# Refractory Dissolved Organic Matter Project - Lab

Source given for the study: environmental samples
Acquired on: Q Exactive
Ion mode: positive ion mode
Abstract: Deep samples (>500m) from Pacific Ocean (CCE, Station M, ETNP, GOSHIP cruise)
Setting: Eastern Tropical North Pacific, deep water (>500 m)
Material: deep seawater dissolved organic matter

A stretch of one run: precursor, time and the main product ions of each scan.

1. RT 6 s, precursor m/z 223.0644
mz,intensity
61.045,6
95.955,7
101.879,7
159.116,10
163.075,13
163.111,8
177.054,8
177.092,12
181.049,13
181.099,8
183.932,8
191.070,7
205.085,11
205.122,8
223.061,100

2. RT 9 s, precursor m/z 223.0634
mz,intensity
50.063,6
62.956,5
66.926,5
120.836,5
125.033,5
125.877,7
135.080,7
137.028,5
149.058,6
149.095,6
162.933,6
163.074,15
177.090,11
183.928,6
205.086,11
214.062,6
223.062,100

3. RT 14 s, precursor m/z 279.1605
mz,intensity
54.082,19
71.958,22
89.104,23
118.145,24
123.042,21
149.023,100
161.132,23
163.923,22
167.032,35
205.084,39
219.099,38
219.805,21
227.997,21
232.120,23
233.115,34
261.112,32
279.160,42

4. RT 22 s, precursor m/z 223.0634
mz,intensity
56.915,6
64.950,6
135.043,8
163.039,12
163.075,12
171.926,7
177.054,9
177.091,11
223.061,100

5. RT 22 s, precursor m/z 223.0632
mz,intensity
60.993,7
61.962,6
101.011,7
149.095,8
163.075,16
163.113,7
177.054,7
177.091,11
181.050,9
185.026,7
196.019,8
205.086,9
205.122,8
216.752,7
223.062,100

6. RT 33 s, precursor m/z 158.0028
mz,intensity
97.007,17
106.991,25
125.002,100
130.007,4
148.018,4
158.002,10

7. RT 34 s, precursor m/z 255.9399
mz,intensity
59.061,5
63.053,4
66.935,5
70.085,4
120.003,100
165.939,5
168.062,13
179.081,11
180.065,7
191.158,5
197.089,26
198.075,8
221.092,9
232.921,41
238.117,14
239.102,18
239.138,10
250.934,9

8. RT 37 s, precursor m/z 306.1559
mz,intensity
305.151,3
305.187,2
305.222,1
306.099,2
306.134,42
306.170,100
306.206,22

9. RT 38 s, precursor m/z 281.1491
mz,intensity
245.128,2
249.123,1
263.104,1
263.138,8
281.150,100

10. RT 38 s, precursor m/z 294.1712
mz,intensity
262.106,1
276.120,2
276.165,1
294.171,100

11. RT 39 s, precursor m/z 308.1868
mz,intensity
262.104,1
276.119,1
290.104,1
290.137,1
308.186,100

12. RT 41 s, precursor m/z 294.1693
mz,intensity
220.096,1
234.076,1
234.113,1
234.150,1
244.097,1
248.092,1
248.129,1
248.165,1
262.072,1
262.105,2
262.145,1
276.083,1
276.121,2
276.163,2
277.122,1
280.085,1
294.171,100

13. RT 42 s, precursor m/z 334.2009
mz,intensity
256.094,1
288.087,1
290.141,1
290.210,1
299.125,1
302.141,1
316.123,1
316.156,2
317.137,1
334.203,100

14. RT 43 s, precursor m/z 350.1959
mz,intensity
86.112,1
95.918,1
107.084,1
125.058,1
126.840,1
138.054,2
173.852,1
188.091,1
262.267,1
286.109,1
304.085,1
304.120,1
318.094,1
318.136,1
332.111,3
332.151,2
332.186,1
348.043,1
350.196,100

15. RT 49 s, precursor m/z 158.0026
mz,intensity
97.007,17
106.991,19
125.002,100
130.008,3
143.013,2
148.018,5
158.002,8

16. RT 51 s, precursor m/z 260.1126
mz,intensity
56.050,5
70.906,3
72.081,3
74.060,59
84.044,11
88.075,88
125.023,6
125.059,5
144.887,3
151.039,8
153.018,21
155.033,5
156.065,3
158.081,3
165.054,6
169.049,39
182.080,8
183.065,5
192.065,17
200.091,5
210.075,26
224.092,10
224.128,5
228.087,12
232.097,5
239.802,3
242.101,100
242.135,18

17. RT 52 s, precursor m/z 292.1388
mz,intensity
74.060,12
98.059,9
116.070,32
126.054,12
130.086,46
137.059,5
139.038,10
164.070,7
169.048,9
170.079,5
177.100,5
179.070,5
181.048,5
182.081,7
190.105,12
206.080,7
210.074,7
224.089,9
235.079,6
238.105,9
242.102,19
242.923,5
256.116,28
260.111,33
263.178,5
274.127,100
275.099,7
287.866,5

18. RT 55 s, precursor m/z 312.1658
mz,intensity
134.963,18
138.053,20
149.995,22
152.070,21
194.080,22
206.079,21
220.097,18
248.091,39
266.067,22
266.102,64
270.096,20
276.124,32
294.094,100
294.134,61
294.170,33

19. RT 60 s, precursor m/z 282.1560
mz,intensity
58.064,17
65.928,18
67.067,20
69.000,18
80.113,21
101.060,19
107.018,18
119.876,17
145.917,20
154.084,30
174.799,19
190.085,21
210.110,21
218.081,20
222.075,34
223.107,23
236.091,49
236.126,20
238.085,20
250.107,30
264.082,96
264.120,100
265.118,23
268.849,27

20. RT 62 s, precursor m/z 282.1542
mz,intensity
63.896,20
89.104,16
91.070,18
104.092,20
104.856,22
108.117,20
113.887,18
129.086,21
156.066,19
161.987,20
202.991,18
228.065,17
236.127,20
264.084,100
264.124,64

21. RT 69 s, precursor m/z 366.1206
mz,intensity
69.894,13
84.975,14
99.044,13
111.043,13
145.833,14
192.067,13
202.043,13
235.916,14
243.067,14
277.119,25
293.112,22
303.096,28
305.113,22
307.092,31
321.107,82
321.144,21
322.095,14
322.128,18
323.125,21
331.091,27
331.128,22
335.091,17
335.125,35
339.119,13
349.104,100
349.135,100
350.126,13
358.015,13

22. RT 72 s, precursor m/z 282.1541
mz,intensity
52.027,25
72.891,24
98.938,25
208.060,29
222.112,41
236.092,77
248.833,26
255.202,26
264.086,67
264.120,100
264.161,30

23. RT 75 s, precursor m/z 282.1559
mz,intensity
72.066,25
87.043,28
92.012,24
108.931,28
142.885,30
151.075,29
166.133,28
181.225,29
194.081,29
203.130,30
204.901,31
218.081,46
224.091,30
240.024,31
264.086,80
264.123,100
264.159,44

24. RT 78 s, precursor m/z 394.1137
mz,intensity
73.002,15
100.115,15
115.076,15
124.074,18
156.910,13
260.784,14
271.062,22
293.059,16
317.118,32
321.108,26
331.088,32
331.128,43
333.106,18
333.143,22
335.126,30
345.109,23
349.099,62
349.139,46
350.125,23
351.117,16
359.083,26
359.125,26
363.122,35
377.092,76
377.134,100
377.176,18

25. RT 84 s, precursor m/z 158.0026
mz,intensity
97.007,18
106.991,21
125.002,100
130.007,4
148.018,6
158.002,9

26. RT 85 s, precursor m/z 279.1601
mz,intensity
51.951,25
52.063,24
55.000,29
94.978,26
105.950,25
108.007,28
108.854,29
114.041,30
127.124,28
145.943,42
220.059,40
220.096,63
236.091,27
237.282,42
248.092,32
248.127,50
257.095,49
262.106,100
262.144,46

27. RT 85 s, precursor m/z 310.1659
mz,intensity
71.034,10
79.987,10
107.855,11
119.023,11
221.126,11
249.122,19
251.102,23
265.119,67
266.103,11
267.133,18
279.096,28
280.780,10
292.964,10
293.081,17
293.112,100
293.148,36
293.239,11
294.096,34

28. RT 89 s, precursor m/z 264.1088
mz,intensity
59.936,20
82.038,25
102.130,32
126.054,100
156.098,42
169.894,26
178.134,23
186.904,36
190.085,27
214.108,23
218.079,44
218.116,41
219.112,28
221.126,21
232.096,50
232.116,49
236.091,29
246.074,43
246.110,90
247.107,50
249.289,21

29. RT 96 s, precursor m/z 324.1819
mz,intensity
54.034,9
96.879,10
127.123,12
207.112,14
215.106,14
235.108,22
237.087,18
246.112,22
251.103,25
262.106,11
263.139,23
265.085,15
265.117,34
279.097,36
279.134,70
280.084,10
280.117,46
281.113,23
281.150,26
283.128,11
289.114,21
291.268,13
293.113,37
307.094,56
307.129,100
307.165,20
308.111,43
308.755,11

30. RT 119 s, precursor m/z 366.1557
mz,intensity
235.108,9
257.080,10
260.092,12
277.118,13
279.134,14
293.114,16
303.096,13
303.134,15
305.113,11
305.151,15
307.092,23
307.129,25
321.108,50
321.145,22
322.093,8
322.133,18
325.107,12
331.091,12
331.128,23
332.116,15
335.088,16
335.126,41
335.162,10
339.122,12
349.107,97
349.135,100
349.179,17
350.122,30

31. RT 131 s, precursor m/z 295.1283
mz,intensity
110.060,1
147.080,1
181.098,1
206.118,2
221.129,2
231.115,2
232.097,3
233.129,2
234.112,2
235.109,4
236.091,2
245.094,1
249.087,2
249.123,7
250.106,3
251.138,4
253.118,2
259.110,1
260.091,1
263.101,5
263.139,1
267.102,1
267.135,1
277.084,1
277.118,14
277.155,2
278.100,6
295.130,100

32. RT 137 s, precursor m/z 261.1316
mz,intensity
72.030,19
75.047,19
77.083,21
80.111,21
95.874,18
107.939,19
128.104,23
134.998,22
135.117,19
161.094,25
173.095,36
187.073,35
187.109,38
201.089,53
215.106,41
215.141,24
216.101,42
217.133,25
229.096,42
233.093,40
233.127,56
243.075,50
243.112,100
243.137,55

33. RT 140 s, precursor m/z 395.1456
mz,intensity
206.081,3
262.108,3
289.119,4
299.101,3
303.097,4
303.131,5
305.118,3
317.112,9
317.148,3
321.109,8
331.129,9
332.116,4
333.146,5
335.088,4
335.127,14
345.106,11
349.101,7
349.141,19
350.125,6
351.156,3
359.126,7
363.116,23
363.155,4
377.096,7
377.136,37
377.177,10
378.120,4
395.145,100

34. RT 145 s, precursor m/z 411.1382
mz,intensity
183.936,9
201.088,7
291.097,11
304.118,11
319.129,12
333.110,25
333.145,10
334.095,7
337.104,14
337.141,20
347.124,21
348.104,8
349.140,13
351.119,29
351.156,18
357.102,7
361.104,20
361.140,14
365.135,41
365.171,12
367.146,7
375.119,21
379.115,41
379.153,17
383.109,7
393.125,64
393.171,41
411.136,100

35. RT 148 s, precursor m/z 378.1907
mz,intensity
289.118,9
291.100,10
301.082,9
301.118,14
305.115,16
306.098,8
315.091,11
315.133,18
316.118,8
317.149,16
319.093,14
319.131,31
329.115,16
333.109,38
333.146,41
334.131,13
335.161,11
337.106,8
343.093,8
343.127,18
347.086,13
347.125,55
347.164,9
361.104,46
361.141,100
361.179,19
362.128,11
378.191,18

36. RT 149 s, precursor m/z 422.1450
mz,intensity
301.114,13
303.095,17
316.117,14
317.108,19
327.100,13
331.128,21
333.142,12
343.125,15
345.110,33
349.102,24
349.139,18
359.120,42
360.108,13
361.136,21
363.117,44
363.156,15
373.103,23
373.140,11
377.094,13
377.132,58
377.172,18
379.148,15
387.115,30
387.155,16
391.113,58
391.151,26
405.125,100
405.171,41

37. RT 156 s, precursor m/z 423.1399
mz,intensity
317.110,14
327.092,15
331.126,27
333.142,18
335.122,14
345.104,40
345.145,17
346.127,17
349.100,24
349.136,26
355.091,14
359.120,37
359.157,15
361.140,30
363.118,51
363.155,15
373.100,35
373.139,22
377.132,82
377.169,18
379.148,14
387.113,32
387.153,18
391.111,70
391.151,43
405.123,100
405.173,61
406.146,17

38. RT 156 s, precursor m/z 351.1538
mz,intensity
261.123,1
263.104,1
273.124,1
274.109,1
277.119,2
287.101,2
288.124,2
289.156,1
290.141,1
291.100,4
291.131,4
301.117,2
305.114,7
305.151,5
306.136,3
307.129,2
307.166,2
309.110,1
315.093,1
315.133,1
319.095,4
319.130,8
323.125,2
333.109,10
333.146,16
333.183,2
334.131,3
351.158,100

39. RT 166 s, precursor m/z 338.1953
mz,intensity
124.075,8
168.064,8
205.086,8
222.111,8
261.122,19
262.106,11
265.117,17
275.102,9
276.085,9
276.122,13
278.103,10
278.136,9
279.098,20
279.134,24
280.117,10
289.116,18
293.113,38
293.149,25
294.133,22
295.166,9
303.131,11
304.118,13
307.093,27
307.128,72
311.128,8
321.108,50
321.145,100
322.128,22

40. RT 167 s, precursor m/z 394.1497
mz,intensity
289.116,11
303.096,12
303.131,12
305.148,9
317.111,27
318.098,10
321.107,20
321.143,11
331.126,24
333.143,13
335.122,41
335.159,9
345.107,29
345.144,13
349.097,12
349.139,49
350.125,12
351.153,11
359.120,21
359.158,20
363.080,10
363.119,70
363.155,19
367.150,10
377.092,11
377.133,100
377.171,38
378.119,9

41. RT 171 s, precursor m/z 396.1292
mz,intensity
217.085,14
291.132,16
305.110,18
306.096,19
319.094,32
319.128,35
320.114,18
323.126,27
333.111,35
333.144,29
334.128,22
335.159,15
337.103,29
337.140,46
347.088,21
347.124,45
351.122,34
351.154,38
352.140,19
353.171,19
361.140,46
365.098,43
365.135,92
365.172,20
379.112,60
379.153,100
379.191,19
380.134,30

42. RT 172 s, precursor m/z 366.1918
mz,intensity
182.081,8
203.106,7
277.117,9
279.135,8
289.118,21
293.113,25
293.149,8
303.089,8
303.132,15
304.117,14
305.149,12
307.093,16
307.129,35
317.113,21
321.107,23
321.145,36
322.127,14
325.140,9
331.129,17
332.114,7
335.087,12
335.124,71
335.160,17
349.101,23
349.140,100
349.178,28
350.122,15
366.192,56

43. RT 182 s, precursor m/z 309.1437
mz,intensity
190.086,1
231.112,1
232.097,1
235.108,2
246.112,2
247.108,1
247.142,2
249.088,2
249.124,5
250.107,1
259.108,1
263.106,3
263.138,4
264.122,3
265.120,2
265.154,2
267.135,1
273.121,2
274.107,2
277.083,2
277.118,11
281.116,2
281.151,2
291.098,4
291.134,16
291.170,1
292.116,5
309.145,100

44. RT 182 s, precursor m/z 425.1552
mz,intensity
302.104,27
306.099,23
320.114,38
330.099,31
330.135,25
334.093,32
334.129,36
336.146,28
344.113,31
348.107,75
352.105,25
352.141,25
358.095,20
362.122,64
366.116,68
366.155,26
367.150,22
376.100,43
376.143,39
380.130,70
390.113,44
390.156,37
391.106,24
394.118,77
394.152,37
408.123,100
408.169,63
408.205,26

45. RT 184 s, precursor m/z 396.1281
mz,intensity
221.092,14
291.085,11
305.110,21
315.121,12
319.091,14
319.127,33
320.111,14
323.122,24
329.111,13
333.104,22
333.144,16
334.128,16
335.159,12
337.099,17
337.138,29
347.084,15
347.122,39
351.123,24
351.154,30
352.139,21
361.139,23
362.123,16
365.096,20
365.133,77
379.108,31
379.149,100
379.189,13
380.133,13

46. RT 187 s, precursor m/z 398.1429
mz,intensity
278.101,23
292.116,21
302.102,24
306.096,20
306.133,20
320.114,55
324.109,28
330.097,22
334.092,21
334.129,40
335.113,21
338.124,58
338.161,21
348.108,49
352.102,20
352.140,45
352.175,22
353.132,20
362.123,44
362.159,18
363.108,21
366.119,92
366.156,24
380.096,26
380.135,100
380.172,60
380.209,21
398.144,55

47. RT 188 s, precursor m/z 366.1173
mz,intensity
243.100,9
262.106,10
275.096,11
276.121,9
285.112,9
289.116,25
290.102,10
293.112,22
303.091,10
303.131,15
305.147,11
306.131,12
307.090,12
307.127,43
317.112,33
321.103,17
321.142,39
322.127,22
323.159,12
331.129,17
332.112,9
335.086,17
335.122,94
335.159,12
349.102,22
349.138,100
349.176,28
350.122,24

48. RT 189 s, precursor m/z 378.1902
mz,intensity
273.112,8
274.105,7
287.094,9
291.130,7
301.116,25
305.112,17
315.090,7
315.127,14
316.117,9
317.146,8
319.089,9
319.127,38
329.112,18
333.103,16
333.142,40
334.127,12
335.159,10
343.125,15
344.111,7
347.084,8
347.123,68
347.159,16
351.154,8
361.096,17
361.137,71
361.176,19
362.121,12
378.191,100

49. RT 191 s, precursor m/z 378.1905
mz,intensity
231.100,6
259.096,8
273.113,8
287.097,8
301.116,18
302.103,7
305.112,16
315.129,8
316.118,7
317.148,11
319.088,8
319.128,32
329.113,15
333.104,13
333.143,30
334.126,11
335.159,9
337.140,7
343.122,10
347.085,9
347.122,61
347.160,9
351.153,8
361.098,13
361.139,69
361.177,19
362.124,9
378.192,100

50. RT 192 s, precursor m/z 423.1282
mz,intensity
302.101,5
317.105,10
319.127,7
331.088,5
331.127,10
333.141,8
335.122,6
345.104,20
345.143,10
349.099,8
349.137,12
359.119,15
361.132,8
363.115,19
363.158,11
373.099,10
373.141,13
377.132,19
377.176,9
378.153,5
379.141,6
387.114,8
387.157,8
391.107,21
391.151,34
405.121,26
405.170,29
423.127,100

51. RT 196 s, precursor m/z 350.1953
mz,intensity
231.101,10
262.107,8
263.094,8
273.083,8
273.120,9
274.106,9
275.138,8
277.117,30
287.131,10
288.123,8
291.098,15
291.133,47
301.119,19
305.111,24
305.148,33
306.131,24
307.167,9
315.131,15
319.092,25
319.129,100
319.165,8
323.124,10
323.160,9
333.107,36
333.144,84
333.184,19
334.129,21
350.197,72
